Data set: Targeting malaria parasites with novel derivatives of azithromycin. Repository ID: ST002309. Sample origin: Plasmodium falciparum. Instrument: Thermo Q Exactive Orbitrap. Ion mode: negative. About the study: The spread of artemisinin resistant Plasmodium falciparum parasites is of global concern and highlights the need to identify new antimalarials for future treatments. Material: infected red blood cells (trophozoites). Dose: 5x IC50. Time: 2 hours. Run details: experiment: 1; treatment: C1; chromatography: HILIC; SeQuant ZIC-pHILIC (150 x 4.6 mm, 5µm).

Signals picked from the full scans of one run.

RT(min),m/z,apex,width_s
9.27,612.797,1.7e6,170
9.27,824.726,1.3e6,166
9.27,930.690,6.9e5,164
9.27,173.093,4.2e5,26
9.31,632.794,3.2e5,94
9.33,579.812,4.1e5,119
9.39,559.814,4.2e5,133
9.46,100.986,9.3e6,11
9.60,100.986,1.0e7,10
9.60,347.886,2.4e6,167
9.60,367.882,1.6e6,168
9.60,89.024,1.2e6,8
9.62,335.900,3.0e5,83
9.68,100.986,9.9e6,5
9.68,89.024,1.4e6,4
9.73,415.184,1.3e6,18
9.73,164.072,9.4e5,16
9.77,100.986,9.7e6,4
9.84,100.986,1.0e7,5
9.85,135.031,5.6e5,12
9.87,908.707,3.0e5,133
9.90,401.871,3.6e5,131
9.96,400.868,7.0e6,169
9.96,440.861,1.9e6,150
9.98,506.832,1.6e6,169
10.07,440.887,5.1e5,93
10.13,378.886,1.1e6,92
10.13,295.907,4.1e5,94
10.15,230.936,3.1e5,78
10.20,100.986,1.1e7,21
10.23,128.035,7.1e5,16
10.24,162.960,5.9e6,20
10.24,546.823,5.8e5,177
10.24,462.869,3.4e5,61
10.26,166.957,6.2e6,179
10.27,438.236,4.4e5,25
10.30,130.087,2.0e6,15
10.30,488.917,4.8e5,21
10.40,246.943,4.9e5,92
10.40,455.932,4.7e5,23
10.41,237.047,5.0e5,6
10.41,682.931,3.6e5,27
10.41,534.006,3.2e5,22
10.43,691.430,7.6e5,17
10.44,576.966,1.3e6,29
10.44,541.137,3.5e5,13
10.46,405.030,5.6e6,22
10.46,471.002,3.0e6,25
10.46,237.116,1.3e6,16
10.46,237.111,1.2e6,13
10.46,638.968,6.3e5,22
10.47,259.073,3.6e7,17
10.47,299.066,1.3e7,18
10.47,343.056,7.5e6,17
10.47,299.092,4.9e6,16
10.47,475.190,3.6e6,12
10.47,449.020,2.2e6,22
10.47,277.084,1.6e6,18
10.47,387.046,8.7e5,17
10.47,616.986,5.4e5,20
10.47,735.271,3.6e5,10
10.47,793.081,3.3e5,16
10.47,512.994,3.2e5,7
10.49,237.091,1.8e8,17
10.49,365.038,1.2e7,21
10.49,497.173,5.5e6,12
10.49,519.154,3.1e6,12
10.49,603.137,2.0e6,14
10.49,554.984,1.8e6,23
10.49,427.038,1.6e6,17
10.49,731.084,5.5e5,14
10.49,647.100,5.2e5,16
10.49,757.254,4.9e5,9
10.49,581.155,4.4e5,12
10.49,863.217,3.5e5,5
10.49,779.236,3.1e5,7
10.50,689.428,6.5e6,17
10.50,303.063,2.2e6,17
10.50,533.003,1.9e6,24
10.50,915.597,1.5e6,15
10.50,625.119,1.3e6,14
10.50,709.101,8.7e5,14
10.50,321.074,3.2e5,16
10.52,261.068,1.6e6,16
10.52,237.124,7.1e5,16
10.52,406.034,6.6e5,23
10.52,301.061,4.9e5,18
10.53,257.058,1.1e6,21
10.53,237.131,7.8e5,16
10.53,237.041,6.1e5,5
10.53,237.059,5.5e5,16
10.53,345.052,3.2e5,17
10.55,300.095,5.7e5,16
10.55,815.065,4.2e5,15
10.55,136.007,3.2e5,16
10.56,472.005,5.1e5,26
10.56,687.120,3.7e5,13
10.56,407.028,3.5e5,16
10.58,510.992,9.2e5,29
10.59,515.329,4.0e5,29
10.61,660.949,8.6e5,28
10.62,259.129,5.9e5,18
10.62,146.046,4.9e5,19
10.62,455.931,4.9e5,16
10.62,435.935,3.5e5,11
10.72,96.988,4.9e5,99
10.73,100.986,1.1e7,13
10.73,272.922,1.9e6,168
10.73,145.984,7.2e5,22
10.75,356.904,8.5e5,74
10.75,546.823,5.9e5,87
10.76,188.939,2.5e7,174
10.76,228.932,2.1e7,165
10.76,294.904,1.1e7,72
10.76,334.896,8.1e6,71
10.76,312.914,4.7e6,73
10.76,268.925,1.2e6,65
10.76,440.887,6.1e5,64
10.76,250.940,4.1e5,73
10.78,122.968,1.5e7,203
10.78,206.950,1.1e7,203
10.78,140.978,5.7e6,229
10.78,130.087,7.4e5,12
10.86,335.900,3.3e5,54
10.87,400.868,7.7e6,84
10.87,440.861,2.1e6,83
10.94,378.886,1.1e6,71
10.94,484.850,1.0e6,84
10.97,579.812,4.2e5,125
11.02,382.173,1.3e6,23
11.02,404.155,4.2e5,24
11.03,612.797,1.7e6,160
11.03,207.954,3.4e5,71
11.08,347.886,2.4e6,158
11.13,295.907,4.7e5,65
11.18,100.986,1.2e7,17
11.18,184.968,9.0e6,215
11.18,144.976,7.3e6,264
11.18,506.832,1.8e6,104
11.18,367.882,1.7e6,158
11.18,148.044,3.9e5,12
11.18,462.869,3.8e5,51
11.21,632.794,3.0e5,108
11.30,665.779,4.4e5,129
11.30,203.083,3.5e5,16
11.40,100.986,1.1e7,7
11.40,185.093,1.5e6,22
11.40,824.726,1.3e6,155
11.48,100.986,9.7e6,16
11.54,332.147,4.4e5,19
11.57,215.104,5.1e5,26
11.57,685.777,3.9e5,121
11.57,738.759,3.3e5,119
11.59,930.690,7.1e5,148
11.59,718.761,6.3e5,140
11.65,559.814,4.2e5,127
11.94,100.986,8.7e6,4
12.05,100.986,7.8e6,15
12.05,225.099,4.3e5,16
12.07,211.084,3.2e5,32
12.08,116.072,6.3e5,15
12.29,100.986,7.3e6,9
12.76,135.030,3.5e5,18
12.78,180.067,9.0e5,16
12.78,245.043,3.1e5,13
12.92,100.986,3.4e6,4
13.00,383.115,8.6e5,15
13.20,100.986,2.7e6,11
13.28,515.330,3.4e5,64
13.36,244.167,1.0e6,15
13.38,175.073,3.1e5,15
13.39,100.986,1.9e6,8
13.39,228.099,6.8e5,14
13.48,459.258,4.3e5,15
13.51,346.056,2.1e6,14
13.56,165.019,2.5e6,72
13.56,358.210,5.1e5,14
13.57,724.077,6.1e5,11
13.57,121.030,3.6e5,79
13.59,684.084,1.4e6,13
13.60,98.967,9.7e5,5
13.62,562.036,6.3e5,11
13.64,662.102,1.9e7,13
13.64,540.053,3.3e6,13
13.70,720.061,1.0e6,12
13.72,778.020,4.0e5,11
13.73,489.303,3.7e6,22
13.73,488.309,2.8e6,22
13.73,698.079,2.0e6,12
13.73,576.031,3.3e5,11
13.75,96.970,8.2e6,8
13.75,713.474,3.3e6,16
13.75,94.925,4.7e5,5
13.76,197.808,3.2e5,12
13.80,217.049,1.8e6,10
13.80,92.928,1.3e6,5
13.81,231.099,1.6e6,13
13.84,218.078,5.8e5,12
13.86,212.840,3.0e5,24
13.88,270.798,6.0e5,23
